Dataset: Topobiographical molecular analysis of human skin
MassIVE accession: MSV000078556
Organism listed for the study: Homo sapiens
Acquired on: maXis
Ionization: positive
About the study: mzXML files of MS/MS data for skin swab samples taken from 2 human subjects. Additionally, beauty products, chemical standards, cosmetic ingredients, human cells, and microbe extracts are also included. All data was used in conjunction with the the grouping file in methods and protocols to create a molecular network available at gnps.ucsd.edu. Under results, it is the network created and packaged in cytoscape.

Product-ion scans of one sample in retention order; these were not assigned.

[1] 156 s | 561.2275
<pre>
187.0325 <4>
195.0376 <28>
196.0379 <5>
213.0474 <38>
214.0511 <8>
231.0588 <20>
249.0680 <6>
387.1392 <100>
388.1407 <15>
405.1487 <3>
</pre>

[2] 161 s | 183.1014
<pre>
123.0481 <17>
131.9797 <12>
141.9621 <34>
143.1084 <12>
155.0766 <13>
160.9902 <16>
161.0735 <12>
167.1513 <14>
181.0870 <100>
183.1032 <96>
</pre>

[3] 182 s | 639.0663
<pre>
309.0462 <3>
331.0312 <100>
332.0339 <21>
333.0293 <8>
349.0409 <15>
350.0421 <3>
353.0118 <2>
354.0131 <2>
636.4039 <2>
639.0594 <2>
</pre>

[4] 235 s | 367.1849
<pre>
123.0456 <68>
181.0877 <34>
321.1322 <28>
321.2145 <53>
339.2257 <99>
340.2274 <41>
365.1613 <56>
365.1999 <63>
365.2356 <65>
367.1799 <100>
</pre>

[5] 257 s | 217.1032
<pre>
137.1323 <100>
141.0786 <52>
169.9327 <80>
172.0397 <92>
179.0690 <74>
180.9479 <82>
198.0535 <94>
199.0654 <88>
</pre>

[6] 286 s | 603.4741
<pre>
225.1243 <17>
321.2126 <23>
322.2184 <23>
323.3358 <16>
324.2092 <16>
338.2121 <17>
339.2245 <100>
340.2272 <18>
357.2344 <20>
603.4757 <17>
</pre>

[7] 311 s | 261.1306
<pre>
142.9609 <93>
173.0170 <69>
186.0435 <77>
210.1247 <100>
235.0910 <73>
235.8939 <73>
238.0805 <87>
241.0795 <67>
255.1697 <69>
259.1733 <77>
</pre>

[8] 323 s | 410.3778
<pre>
133.1043 <16>
184.1679 <15>
271.1385 <17>
289.1490 <31>
330.1622 <16>
339.2226 <17>
350.1321 <15>
352.1227 <16>
388.2118 <17>
410.3800 <100>
</pre>

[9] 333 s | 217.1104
<pre>
96.9981 <10>
97.9664 <13>
125.8323 <11>
131.0877 <12>
150.9594 <12>
178.1146 <10>
198.1571 <8>
201.1140 <5>
215.0963 <12>
217.1098 <100>
</pre>

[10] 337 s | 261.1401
<pre>
223.1022 <62>
242.1958 <78>
259.1204 <100>
259.2950 <77>
</pre>

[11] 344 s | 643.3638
<pre>
93.0962 <7>
140.8353 <8>
191.1054 <8>
248.9134 <7>
253.2178 <100>
254.2201 <27>
333.1724 <27>
393.1859 <8>
563.3940 <10>
581.2159 <8>
</pre>

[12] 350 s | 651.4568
<pre>
94.8568 <12>
243.1348 <12>
275.2519 <11>
276.2826 <14>
293.2093 <11>
297.2440 <100>
297.2974 <15>
298.2518 <47>
299.2592 <12>
569.4161 <12>
</pre>
